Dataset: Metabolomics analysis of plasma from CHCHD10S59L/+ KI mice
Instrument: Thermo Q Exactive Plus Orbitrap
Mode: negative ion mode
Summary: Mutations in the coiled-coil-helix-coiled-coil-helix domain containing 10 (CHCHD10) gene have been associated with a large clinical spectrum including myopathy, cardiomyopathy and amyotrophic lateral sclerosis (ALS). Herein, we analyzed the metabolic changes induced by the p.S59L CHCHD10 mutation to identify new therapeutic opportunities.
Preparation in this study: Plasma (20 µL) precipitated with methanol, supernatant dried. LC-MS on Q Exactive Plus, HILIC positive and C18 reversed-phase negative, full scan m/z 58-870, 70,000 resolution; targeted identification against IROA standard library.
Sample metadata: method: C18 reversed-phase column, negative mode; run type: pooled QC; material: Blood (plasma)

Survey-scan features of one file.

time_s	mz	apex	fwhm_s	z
54	259.808	1.5e6	5	-
54	172.898	1.2e6	2	-
54	290.861	1.2e6	1	-
54	162.838	5.2e6	14	-
54	223.831	1.4e6	4	-
54	92.927	9.3e6	5	-
54	94.924	6.5e6	5	-
54	108.901	4.0e6	5	-
54	110.898	3.2e6	3	-
54	203.067	1.1e7	4	1
54	132.945	6.4e6	5	-
54	134.942	2.5e6	2	-
54	105.018	1.7e6	3	-
55	302.993	2.9e6	2	1
55	173.092	1.6e6	2	1
55	233.078	5.4e6	4	1
55	199.037	2.7e6	3	-
55	178.843	2.1e6	2	-
56	180.841	2.3e6	4	1
56	160.841	5.1e6	14	-
56	321.966	1.5e6	5	1
56	377.086	1.3e6	2	1
56	215.067	1.1e8	2	1
56	313.045	7.6e6	1	1
56	237.049	6.7e6	2	1
56	314.993	3.9e6	2	1
56	253.023	3.3e6	2	1
56	335.027	2.5e6	2	1
56	453.125	1.2e6	1	-
56	351.001	1.1e6	2	-
56	171.077	1.1e6	2	-
57	171.006	1.7e6	8	-
58	137.891	2.9e6	11	-
58	134.894	6.9e7	11	-
58	201.802	1.3e7	12	1
58	135.894	7.6e6	11	-
58	193.815	4.5e6	12	-
58	196.811	1.7e6	13	-
58	197.807	1.1e8	12	1
58	195.811	8.6e7	12	-
58	136.891	2.2e7	11	-
58	132.899	3.4e6	11	-
58	229.012	1.3e6	10	-
59	172.842	2.9e6	6	-
59	78.958	1.4e6	2	-
60	207.811	1.2e6	6	1
60	241.758	1.2e7	8	1
60	239.760	5.8e6	8	1
60	174.839	2.7e6	7	-
60	245.752	2.2e6	8	-
60	78.917	1.4e6	10	-
60	80.915	1.7e6	9	-
61	209.808	1.5e6	6	-
63	133.013	4.4e6	5	-
63	209.833	1.8e6	10	-
63	164.838	1.5e6	10	-
64	157.862	1.7e6	9	-
64	61.987	6.0e6	8	-
64	205.839	5.3e6	11	1
64	162.842	1.6e6	11	-
64	217.865	1.5e6	4	-
64	122.893	1.4e6	10	-
64	261.073	5.2e6	11	1
64	215.868	2.5e6	4	-
65	297.734	2.2e6	3	1
65	295.736	1.8e6	3	1
66	313.066	7.5e6	2	1
66	329.040	2.6e6	2	1
66	347.003	2.1e6	5	1
66	233.078	8.4e6	5	1
66	658.069	1.7e6	6	1
66	379.972	1.4e6	2	1
66	315.042	1.4e6	12	-
66	153.868	3.8e6	3	-
66	155.865	2.4e6	3	-
66	672.063	1.1e6	3	1
67	389.061	2.4e6	5	-
68	134.894	6.2e7	4	-
68	136.891	1.8e7	4	-
68	135.894	6.2e6	4	-
68	605.157	6.2e6	9	1
68	191.019	3.4e6	6	1
68	132.899	2.9e6	4	-
68	688.998	3.4e6	10	1
68	137.891	2.2e6	4	-
68	116.920	1.5e6	12	-
68	124.990	1.2e6	10	-
68	621.131	1.9e6	6	-
68	417.083	1.6e6	4	1
68	144.922	1.6e6	6	-
68	229.048	1.3e6	3	-
69	115.920	1.1e7	19	-
69	152.001	3.9e6	8	-
69	343.995	1.4e8	30	1
69	636.086	1.9e7	21	-
69	477.077	2.5e6	6	-
69	165.040	1.2e6	9	-
70	290.951	1.4e6	6	-
70	346.000	3.0e6	29	-
70	160.024	2.7e6	5	-
70	132.922	2.0e6	6	-
71	103.919	1.2e6	14	-
71	391.009	3.0e7	19	1
71	342.000	8.9e6	30	1
71	637.090	5.3e6	21	1
71	444.093	4.0e6	8	1
72	291.216	1.7e6	9	-
72	294.092	2.4e6	13	-
74	90.026	1.1e7	5	-
74	243.968	4.3e6	3	-
74	187.041	2.4e6	6	-
74	221.012	2.2e6	4	-
74	99.924	1.9e6	5	-
74	578.081	1.5e6	23	-
74	188.949	1.4e6	5	-
74	159.113	1.2e6	13	-
75	89.023	2.9e8	5	-
75	91.027	2.0e6	4	-
75	585.180	1.9e6	15	-
76	291.084	1.3e9	16	1
76	583.175	3.4e7	14	1
76	247.094	3.8e6	15	-
76	389.015	1.8e6	17	-
76	634.091	1.5e6	21	-
76	639.095	2.1e6	21	1
77	273.073	4.0e6	15	1
77	403.067	1.8e6	8	-
77	110.975	1.5e6	9	-
79	147.029	1.2e6	5	-
79	460.116	1.2e6	4	-
79	167.020	5.6e6	4	-
79	291.214	1.5e6	6	-
80	459.112	6.5e6	5	-
81	75.007	1.4e6	432	-
81	144.922	1.3e6	15	-
82	340.000	1.7e6	25	-
83	87.007	3.1e6	3	-
84	87.007	3.3e6	1	-
85	87.007	3.4e6	3	-
86	191.019	1.3e8	6	1
86	111.008	1.1e7	6	-
86	115.919	8.2e6	2	-
86	173.008	1.3e6	7	-
86	638.147	2.6e6	4	1
87	389.051	3.1e6	24	1
87	346.056	3.3e6	6	-
88	180.066	3.9e6	4	1
88	313.066	1.7e6	13	-
90	115.920	8.9e6	13	-
90	645.089	1.3e6	10	-
91	144.922	1.2e6	8	-
91	166.017	2.6e6	9	-
92	352.997	1.0e7	6	1
92	356.993	3.8e6	6	-
94	145.013	2.1e6	9	-
95	168.835	1.3e6	316	-
95	170.832	1.8e6	9	-
96	115.003	1.3e6	5	-
96	353.011	1.7e6	21	-
97	285.990	2.5e6	35	-
97	117.928	1.6e6	497	-
97	288.877	1.6e6	3	1
98	128.034	2.5e7	5	1
98	151.025	4.6e6	4	-
99	216.944	2.5e6	3	-
100	117.018	4.2e7	4	1
100	73.028	3.2e6	4	1
100	254.982	1.9e6	6	1
100	287.958	1.3e6	4	1
101	261.942	1.3e6	6	1
101	369.006	8.1e6	27	1
102	277.861	1.8e6	6	1
104	197.808	4.9e6	20	-
104	195.810	3.7e6	20	-
104	199.805	2.4e6	20	-
108	205.839	1.1e6	11	-
112	289.068	1.4e6	4	-
112	243.062	7.0e6	5	1
116	103.039	1.6e7	4	1
116	247.963	3.5e6	5	-
116	253.919	1.3e6	5	-
116	227.905	3.3e6	5	1
122	611.145	2.4e6	5	1
124	247.963	1.3e6	4	1
135	68.994	1.8e6	16	-
140	103.039	7.7e6	7	1
147	96.959	6.2e7	55	-
147	98.955	3.2e6	52	-
147	241.883	2.9e6	56	-
152	292.141	1.1e6	11	-
177	131.034	2.1e6	5	1
203	164.071	6.8e6	5	1
241	207.931	3.1e6	376	-
269	144.066	4.5e6	6	1
274	235.926	4.3e6	414	-
274	283.069	2.0e6	4	1
301	326.125	1.4e6	5	1
309	241.083	1.4e6	3	1
317	203.082	1.6e7	3	1
317	271.071	2.2e6	4	1
320	194.045	3.2e6	3	1
326	117.055	4.1e6	9	1
338	158.081	1.2e6	3	1
340	218.103	6.5e6	3	1
346	202.108	1.5e6	3	1
349	144.066	2.8e6	5	1
354	115.039	2.0e6	11	1
355	200.092	1.1e6	3	1
357	137.023	2.4e6	4	1
362	181.050	5.1e6	4	1
371	208.061	1.4e6	3	1
377	145.050	6.2e6	59	1
390	259.130	1.5e6	4	1
395	158.081	3.6e6	4	1
406	138.055	7.5e6	3	1
413	216.981	1.5e6	8	1
414	121.028	5.7e6	4	1
418	343.995	6.8e6	1	1
421	158.081	3.4e6	4	1
423	188.986	7.0e6	10	-
426	178.050	5.5e7	4	1
426	246.038	4.5e6	4	1
426	134.060	3.3e6	4	1
427	200.092	2.3e6	9	1
438	240.085	1.4e6	3	1
438	172.097	2.1e7	3	1
448	230.997	3.0e6	7	1
453	159.065	4.1e6	25	1
458	172.040	4.3e6	4	1
465	327.073	1.4e6	4	1
466	192.066	4.4e6	4	-
474	158.081	3.0e6	4	1
474	172.991	2.7e7	9	1
475	174.986	1.2e6	9	1
480	131.070	1.7e6	16	-
483	287.162	1.2e6	3	1
485	290.173	5.4e6	5	-
485	276.157	1.2e6	5	1
487	158.081	5.4e6	4	1
489	212.002	2.3e7	10	1
497	293.118	4.3e6	4	1
501	241.119	4.6e6	3	1
502	172.097	1.1e6	3	1
507	221.947	2.0e6	151	-
511	192.066	4.8e6	4	1
511	208.061	1.9e6	3	1
513	172.097	5.3e6	4	1
515	174.955	5.4e6	141	-
517	377.136	1.3e6	3	-
518	115.920	1.3e7	130	-
518	204.066	2.3e6	5	1
518	395.217	1.7e7	3	1
518	222.090	4.2e6	3	-
518	231.077	2.7e6	3	1
518	142.123	1.8e6	3	-
518	116.920	1.6e6	96	-
518	305.013	1.3e6	3	-
518	186.113	9.5e8	3	1
518	254.101	3.8e7	5	1
518	286.039	2.1e7	3	1
518	125.096	1.1e7	3	1
518	373.235	1.1e7	3	1
518	208.095	3.1e6	5	1
518	463.205	2.9e6	4	1
518	322.089	2.6e6	6	-
518	187.110	2.6e6	4	-
518	457.188	2.1e6	3	1
518	134.894	1.7e6	3	-
518	456.158	1.7e6	2	-
519	244.072	3.2e6	5	1
519	224.087	1.3e6	3	-
519	316.072	1.5e6	6	-
520	331.036	1.4e6	5	-
520	224.056	1.6e6	4	1
521	214.108	2.2e6	6	-
522	144.045	5.9e6	3	-
524	221.947	2.1e6	60	-
524	234.135	2.0e6	4	1
524	216.124	1.9e6	4	1
524	248.151	1.2e6	4	1
524	230.140	1.2e6	3	1
525	235.926	2.1e6	59	-
525	207.931	1.2e6	44	-
525	172.097	3.1e6	4	1
527	145.050	1.2e6	106	1
528	426.191	2.5e6	3	1
528	245.013	4.7e6	5	1
529	129.055	9.7e6	7	1
529	247.119	1.9e6	4	1
529	164.035	1.5e6	4	-
529	197.043	1.3e6	6	1
529	245.093	2.2e6	3	1
530	206.082	2.6e6	4	1
530	226.108	2.6e6	4	1
533	488.227	1.4e6	4	1
534	195.063	1.6e7	6	-
534	111.080	3.5e6	6	-
534	369.154	1.2e6	4	-
534	173.081	9.7e7	5	1
534	359.126	1.6e6	3	1
534	257.035	1.5e6	6	1
535	263.052	2.2e6	6	-
535	196.067	1.4e6	5	1
535	172.097	4.2e6	4	-
535	242.140	1.4e6	3	1
537	206.082	2.6e6	4	1
540	202.108	1.3e6	4	1
540	157.086	2.8e6	6	1
540	258.135	1.8e6	7	1
540	226.108	1.4e6	5	1
543	121.028	1.5e6	5	-
543	210.113	2.2e6	4	1
544	187.007	2.4e6	6	-
545	129.055	8.9e6	6	-
546	197.043	1.1e6	6	1
546	171.066	2.2e6	4	1
551	204.066	2.6e6	3	1
553	254.140	1.2e6	3	1
561	241.108	5.3e6	4	1
562	246.992	4.9e6	5	1
562	240.124	3.5e6	3	1
562	214.145	1.1e6	4	1
563	217.108	1.6e6	6	1
566	189.113	2.9e6	3	1
567	200.129	1.3e7	3	1
567	268.117	1.3e6	3	1
567	401.230	1.3e6	5	1
568	254.140	2.0e6	3	1
568	210.150	1.1e6	3	1
568	297.098	2.5e6	3	1
569	137.023	2.2e6	6	1
570	261.135	2.9e6	4	1
573	238.072	1.4e6	3	1
573	385.235	8.1e6	3	1
573	189.113	2.8e6	3	1
574	243.124	1.9e6	5	1
575	232.000	9.9e6	6	1
575	232.993	4.8e6	6	1
575	298.985	2.6e6	6	1
575	230.997	1.1e8	6	-
576	151.039	6.8e6	6	1
579	242.944	1.3e6	44	-
581	231.124	1.8e6	4	-
581	371.219	4.3e6	3	1
581	228.124	1.3e6	6	-
582	224.129	1.4e7	4	1
582	125.096	9.3e6	4	1
582	187.097	2.9e8	4	1
582	209.079	3.7e7	5	1
582	397.185	7.1e6	3	1
582	419.167	4.3e6	3	-
582	413.149	1.5e6	3	1
582	441.149	1.5e6	4	1
582	435.131	1.2e6	3	1
582	457.165	1.1e6	3	1
582	271.050	2.6e6	5	1
583	277.067	4.3e6	6	1
584	261.008	2.7e6	5	1
586	187.007	1.4e7	7	1
587	186.113	1.5e6	6	-
588	171.102	1.3e7	4	1
589	153.018	3.8e6	12	1
589	145.086	1.9e6	11	-
589	239.090	1.3e6	4	1
589	383.219	4.8e6	3	1
589	469.165	1.5e6	3	1
590	212.129	1.8e6	3	1
591	243.124	4.1e6	4	1
591	268.156	2.0e6	3	1
591	222.080	1.4e6	5	1
592	341.209	2.1e6	3	1
594	185.027	1.2e6	6	-
594	387.251	1.6e6	3	1
594	337.214	1.5e6	3	1
594	240.124	9.2e6	5	1
597	228.160	2.2e6	3	1
597	385.235	1.3e6	9	1
598	212.129	2.1e6	3	1
598	185.081	1.2e6	3	1
598	272.151	1.7e6	7	1
601	395.256	1.7e6	3	1
604	282.133	3.2e6	3	1
604	214.145	2.8e7	3	1
605	159.102	2.2e6	3	1
607	355.224	5.0e6	3	1
610	360.240	1.9e6	4	1
613	269.140	3.0e6	4	-
613	99.925	1.8e6	98	-
614	171.102	1.3e6	4	1
617	273.135	1.3e6	4	1
617	355.224	1.9e7	4	1
617	182.155	1.3e7	3	1
617	345.196	2.0e6	3	1
617	441.170	1.4e6	4	1
617	201.113	4.4e7	4	1
617	226.145	3.9e7	3	1
617	294.133	5.5e6	4	1
618	223.095	8.2e6	4	1
618	291.083	1.6e6	4	1
619	231.124	1.2e6	8	-
